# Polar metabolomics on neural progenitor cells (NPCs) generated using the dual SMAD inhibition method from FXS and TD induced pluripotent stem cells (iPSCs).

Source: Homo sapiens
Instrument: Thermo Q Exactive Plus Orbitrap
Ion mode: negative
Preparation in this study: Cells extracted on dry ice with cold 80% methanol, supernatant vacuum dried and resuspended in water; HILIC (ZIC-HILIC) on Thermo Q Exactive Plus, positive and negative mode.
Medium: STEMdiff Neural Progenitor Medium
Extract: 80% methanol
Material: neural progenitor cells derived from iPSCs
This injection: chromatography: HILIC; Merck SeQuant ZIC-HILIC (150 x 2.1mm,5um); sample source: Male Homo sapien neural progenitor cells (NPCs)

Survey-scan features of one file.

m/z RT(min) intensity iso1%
87.007 7.63 1.4e6 -
250.093 7.63 1.3e6 11
306.077 7.63 1.3e6 12
280.030 7.63 1.3e6 5
319.007 7.63 3.7e6 15
283.030 7.63 3.0e6 6
215.032 7.65 6.2e7 7
106.040 7.65 2.1e7 -
308.099 7.65 9.3e6 12
275.054 7.65 1.8e6 -
361.007 7.65 1.6e6 17
226.012 7.67 1.1e6 5
226.996 7.68 1.3e7 7
99.007 7.70 1.1e6 -
106.040 7.77 2.1e7 -
89.023 7.77 1.7e7 -
107.035 7.77 9.5e6 -
91.029 7.79 3.0e6 -
74.023 7.79 1.3e6 -
118.050 7.81 1.4e7 4
88.039 7.81 3.9e6 -
195.050 7.84 1.1e7 8
298.115 7.86 2.8e6 11
165.040 7.86 2.4e6 6
139.983 7.89 1.4e6 -
130.061 7.91 3.6e6 -
367.105 7.91 3.3e6 16
283.114 7.91 1.2e6 9
106.040 7.93 2.2e7 -
83.024 7.93 5.1e6 4
91.029 7.93 3.2e6 -
171.006 7.93 2.9e6 -
122.035 7.93 2.5e6 5
105.045 7.93 2.1e6 8
130.040 7.93 1.8e6 -
387.165 7.93 1.2e6 12
318.096 7.94 1.6e6 11
131.035 7.96 3.2e6 -
118.040 7.96 1.9e6 -
154.061 7.96 1.4e6 7
90.008 7.96 1.2e6 -
88.039 7.98 1.7e7 4
94.979 7.98 7.8e6 -
121.028 7.98 1.9e6 -
158.045 8.03 2.9e7 6
113.023 8.03 1.1e6 -
280.030 8.03 1.1e6 9
176.056 8.05 4.6e7 7
364.106 8.05 3.6e6 12
202.072 8.05 1.2e6 9
346.056 8.05 3.3e6 10
307.115 8.05 1.8e6 13
93.033 8.07 2.2e6 8
76.969 8.10 1.2e6 -
288.076 8.10 1.2e6 11
108.011 8.12 4.3e6 -
325.125 8.12 3.3e6 13
191.019 8.12 1.2e6 -
363.074 8.14 2.1e6 -
276.064 8.14 2.0e6 8
107.035 8.17 1.5e7 4
109.039 8.17 9.3e6 -
83.024 8.17 7.5e6 -
91.029 8.17 4.3e6 -
134.035 8.17 3.3e6 -
92.024 8.17 3.2e6 -
82.028 8.17 3.0e6 -
121.051 8.17 2.8e6 -
107.024 8.17 2.3e6 -
108.019 8.17 2.2e6 -
123.055 8.17 1.9e6 -
125.034 8.17 1.8e6 -
177.077 8.17 1.5e6 -
172.062 8.17 1.4e6 -
173.046 8.17 1.1e6 -
662.103 8.17 5.4e6 24
145.061 8.19 2.0e8 6
127.050 8.19 1.4e7 7
540.054 8.19 9.1e6 17
218.067 8.19 8.2e6 9
123.044 8.19 2.4e6 -
146.058 8.19 1.6e6 -
175.024 8.21 1.8e8 7
124.006 8.21 2.1e7 2
87.007 8.21 4.6e6 -
142.998 8.21 4.3e6 7
174.016 8.21 3.6e6 -
173.008 8.21 3.5e6 -
319.078 8.21 2.1e6 13
93.033 8.21 2.0e6 -
121.028 8.21 1.9e6 -
300.040 8.21 1.2e6 10
337.089 8.21 1.1e6 13
106.040 8.24 2.6e7 -
128.034 8.24 1.2e7 -
115.002 8.24 5.5e6 5
91.029 8.24 3.9e6 -
122.035 8.24 3.3e6 -
82.028 8.24 2.3e6 -
81.044 8.24 2.0e6 -
90.008 8.24 1.6e6 -
149.046 8.24 1.5e6 -
98.023 8.24 1.4e6 -
359.043 8.24 6.4e6 14
358.047 8.24 1.6e6 -
113.034 8.26 1.4e6 -
175.018 8.26 1.2e6 -
161.045 8.29 7.3e6 -
313.113 8.29 2.5e6 11
195.050 8.31 5.6e6 7
131.045 8.33 1.0e7 5
81.044 8.33 1.2e6 -
161.045 8.36 2.4e7 6
91.029 8.36 2.5e6 -
188.056 8.38 3.2e7 8
123.044 8.38 2.4e6 -
231.062 8.38 2.3e6 8
99.044 8.38 1.8e6 -
328.058 8.40 2.5e6 12
121.028 8.40 1.7e6 -
83.024 8.45 5.0e6 -
93.033 8.45 2.1e6 -
261.073 8.45 2.0e6 -
74.023 8.45 1.2e6 -
204.051 8.45 1.1e6 -
152.534 8.50 1.7e6 11
102.055 8.50 1.6e6 -
81.044 8.50 1.2e6 -
613.161 8.50 3.0e6 26
635.144 8.50 2.8e6 21
306.077 8.52 1.8e8 11
146.045 8.52 3.9e7 -
272.089 8.52 2.8e6 12
152.001 8.57 3.7e6 -
130.050 8.59 7.2e6 -
146.045 8.61 2.0e8 5
128.034 8.61 2.4e7 5
102.055 8.61 1.8e7 4
107.035 8.61 1.1e7 -
83.024 8.61 5.4e6 -
74.023 8.61 4.7e6 -
91.029 8.61 4.1e6 -
122.035 8.61 3.0e6 -
96.968 8.61 2.6e6 -
108.019 8.61 1.7e6 -
93.008 8.61 1.6e6 -
104.034 8.61 1.6e6 -
81.044 8.61 1.4e6 -
78.958 8.61 1.4e6 -
315.081 8.62 2.0e6 10
214.048 8.64 1.1e7 5
115.002 8.64 1.9e6 -
112.039 8.66 2.5e6 -
93.033 8.66 2.3e6 -
329.112 8.66 1.2e6 14
174.040 8.69 4.4e8 7
130.050 8.69 2.1e7 6
156.029 8.69 3.1e6 6
175.037 8.69 1.7e6 -
131.035 8.71 2.3e6 -
115.002 8.71 2.2e6 -
102.055 8.73 6.3e6 -
114.018 8.73 5.2e6 -
123.044 8.73 2.6e6 -
174.046 8.73 2.6e6 -
96.968 8.76 1.6e7 -
182.058 8.76 1.2e7 -
244.059 8.76 9.6e6 6
78.958 8.76 7.4e6 -
89.023 8.76 6.2e6 -
147.029 8.76 2.8e6 -
122.984 8.76 1.6e6 -
95.960 8.76 1.4e6 -
152.011 8.76 1.2e6 -
121.028 8.78 1.8e6 7
160.060 8.78 1.5e6 -
88.039 8.83 8.0e6 -
132.029 8.85 5.1e7 4
171.006 8.90 3.3e6 5
131.035 8.90 2.8e6 7
91.029 8.90 2.7e6 -
130.040 8.90 1.8e6 -
194.012 8.92 7.1e6 6
146.045 8.92 5.7e6 -
94.979 8.94 7.6e6 -
426.023 9.00 2.7e6 12
76.969 9.01 1.1e6 -
147.029 9.04 5.1e6 -
117.018 9.04 3.6e6 -
190.017 9.04 1.6e6 -
210.028 9.06 6.0e6 5
175.024 9.06 4.2e6 7
112.039 9.06 3.5e6 6
87.007 9.06 2.4e6 -
606.075 9.09 3.5e7 20
302.534 9.09 1.8e6 22
106.040 9.13 1.6e7 -
360.016 9.13 1.3e6 -
398.956 9.14 1.5e6 9
338.989 9.16 8.6e6 7
168.990 9.16 8.0e6 4
379.029 9.16 1.3e6 -
246.968 9.16 1.2e6 -
613.140 9.16 1.1e6 24
361.018 9.16 2.6e6 10
107.035 9.18 1.1e7 -
109.039 9.18 7.5e6 6
83.024 9.18 6.7e6 3
91.029 9.18 4.2e6 -
148.051 9.18 3.2e6 6
122.035 9.18 3.1e6 -
136.051 9.18 3.0e6 5
92.024 9.18 2.9e6 -
82.028 9.18 2.5e6 -
120.056 9.18 2.3e6 -
118.040 9.18 2.0e6 7
105.045 9.18 2.0e6 -
81.044 9.18 1.9e6 -
124.050 9.18 1.6e6 -
108.019 9.18 1.5e6 -
147.067 9.18 1.5e6 -
95.024 9.18 1.5e6 -
149.046 9.18 1.2e6 -
111.055 9.18 1.1e6 -
191.019 9.23 3.6e6 7
129.018 9.23 2.2e6 6
89.023 9.28 6.7e6 -
106.040 9.32 2.3e7 -
145.013 9.32 1.9e7 5
101.023 9.32 8.5e6 4
91.029 9.32 3.4e6 -
118.040 9.32 2.3e6 -
134.035 9.32 2.2e6 8
281.031 9.35 1.5e6 4
140.011 9.37 1.8e7 2
93.033 9.37 2.3e6 -
237.989 9.38 2.8e6 -
229.012 9.38 1.7e6 6
78.958 9.44 5.1e7 -
158.924 9.44 3.0e6 -
334.880 9.47 2.4e6 -
136.051 9.47 1.6e6 -
96.968 9.49 1.8e8 0
176.935 9.49 7.1e7 0
78.958 9.49 6.6e7 -
292.924 9.49 1.1e7 -
398.886 9.49 1.2e6 -
194.946 9.51 1.1e8 0
414.846 9.51 1.8e7 5
512.823 9.51 7.5e6 6
123.044 9.54 2.5e6 -
121.028 9.54 1.7e6 -
96.968 9.56 1.6e8 -
93.033 9.56 2.6e6 -
259.022 9.56 2.3e6 7
91.029 9.59 2.5e6 -
128.034 9.59 2.2e6 -
333.060 9.59 1.5e6 -
106.040 9.61 1.8e7 -
107.035 9.61 8.4e6 -
89.023 9.61 7.5e6 -
133.013 9.63 1.7e8 5
115.002 9.63 1.7e7 4
275.022 9.63 4.6e6 10
314.906 9.63 1.9e6 -
210.007 9.63 1.1e6 -
179.055 9.66 4.9e6 8
238.977 9.66 4.1e6 5
168.990 9.66 3.1e6 -
78.958 9.68 2.5e7 -
89.023 9.68 7.2e6 -
107.035 9.73 7.2e6 -
445.053 9.73 2.5e6 13
128.034 9.75 2.3e6 6
216.928 9.75 1.4e6 -
91.029 9.78 3.1e6 -
122.035 9.78 2.7e6 -
120.055 9.78 2.1e6 -
175.062 9.78 1.5e6 -
121.040 9.78 1.4e6 -
107.043 9.78 1.3e6 13
90.008 9.78 1.2e6 -
187.062 9.78 1.1e6 -
93.008 9.78 1.1e6 -
135.029 9.82 7.8e6 -
254.913 9.82 2.0e6 -
118.040 9.85 2.3e6 -
157.051 9.85 2.1e6 9
171.067 9.85 2.0e6 -
130.040 9.85 2.0e6 -
186.078 9.85 1.6e6 -
172.062 9.85 1.1e6 -
107.035 9.87 1.2e7 5
78.958 9.87 1.0e7 -
132.056 9.87 6.1e6 -
91.029 9.87 3.6e6 -
136.050 9.87 2.5e6 -
134.035 9.87 2.2e6 -
92.024 9.87 2.2e6 -
107.024 9.87 1.5e6 -
108.019 9.87 1.3e6 -
82.040 9.87 1.2e6 -
110.035 9.87 1.2e6 -
83.024 9.89 5.8e6 3
196.012 9.89 1.3e6 -
135.029 9.92 1.5e7 5
207.014 9.92 3.0e6 8
263.475 9.92 1.8e6 22
505.989 9.92 1.8e7 11
426.023 9.92 1.1e6 -
96.968 9.94 1.9e7 -
527.958 9.94 3.2e6 24
565.048 9.95 3.9e7 17
107.035 9.97 1.1e7 -
131.035 9.97 3.1e6 -
134.035 9.97 2.4e6 -
402.995 9.97 2.2e6 11
145.051 10.04 5.0e6 -
91.029 10.04 3.3e6 7
81.044 10.04 1.7e6 -
184.985 10.13 1.4e6 -
175.035 10.13 1.3e6 -
132.029 10.13 1.2e6 -
106.040 10.16 1.6e7 -
259.022 10.16 4.2e6 8
107.035 10.25 7.1e6 -
303.084 10.28 4.1e7 12
285.073 10.28 1.2e7 12
401.061 10.28 1.1e7 12
121.028 10.28 1.8e6 -
443.017 10.28 1.3e6 15
489.077 10.28 1.8e6 17
607.175 10.28 1.1e6 22
89.023 10.32 5.6e6 -
135.029 10.39 3.2e6 -
289.068 10.44 2.5e6 11
168.980 10.51 6.6e6 4
195.007 10.51 2.2e6 5
91.029 10.51 2.1e6 -
107.035 10.59 3.9e6 -
236.023 10.61 2.2e6 7
254.991 10.62 1.9e6 7
91.029 10.64 2.1e6 -
166.974 10.68 1.3e6 -
106.040 10.73 1.5e7 -
89.023 10.75 5.2e6 -
83.024 10.75 4.5e6 -
633.128 10.75 1.3e6 25
305.069 10.76 2.1e6 22
611.145 10.78 1.6e7 27
261.073 10.80 1.5e6 11
247.057 10.81 5.0e6 9
229.046 10.81 1.8e6 9
96.959 10.85 1.6e7 -
96.959 10.90 1.7e7 -
194.927 10.90 2.4e6 -
482.962 10.95 4.1e6 11
91.029 10.95 1.9e6 -
106.040 10.97 1.3e7 -
372.971 11.00 1.7e6 14
173.008 11.02 6.8e6 7
294.994 11.02 2.4e6 5
191.019 11.04 8.4e7 7
111.007 11.04 7.4e6 6
129.018 11.04 3.5e6 6
85.028 11.04 1.6e6 -
78.958 11.11 1.9e6 -
338.989 11.14 1.1e7 7
134.035 11.31 1.7e6 -
83.024 11.33 4.6e6 -
78.958 11.33 1.8e6 -
304.079 11.38 1.2e6 13
78.958 11.50 1.7e6 -
106.040 11.52 1.8e7 -
107.035 11.55 7.6e6 -
91.029 11.55 2.8e6 -
118.040 11.55 1.7e6 -
422.088 11.57 1.4e6 15
78.958 11.71 1.5e6 -
106.040 11.76 1.3e7 -
91.029 11.86 2.3e6 -
96.968 12.05 2.6e6 -
91.029 12.08 2.5e6 -
106.040 12.15 2.1e7 -
107.035 12.17 1.0e7 5
131.035 12.17 2.9e6 8
134.035 12.17 2.3e6 8
90.008 12.17 1.3e6 -
94.979 12.27 6.3e6 -
106.040 12.39 1.5e7 -
153.066 12.39 2.4e6 9
172.957 12.39 2.0e6 -
159.527 12.58 2.1e6 13
320.062 12.60 8.2e7 12
302.052 12.60 3.3e7 12
240.051 12.60 6.6e6 12
342.044 12.60 2.7e6 14
110.023 12.60 2.4e6 6
216.051 12.60 1.8e6 9
424.036 12.60 1.1e6 14
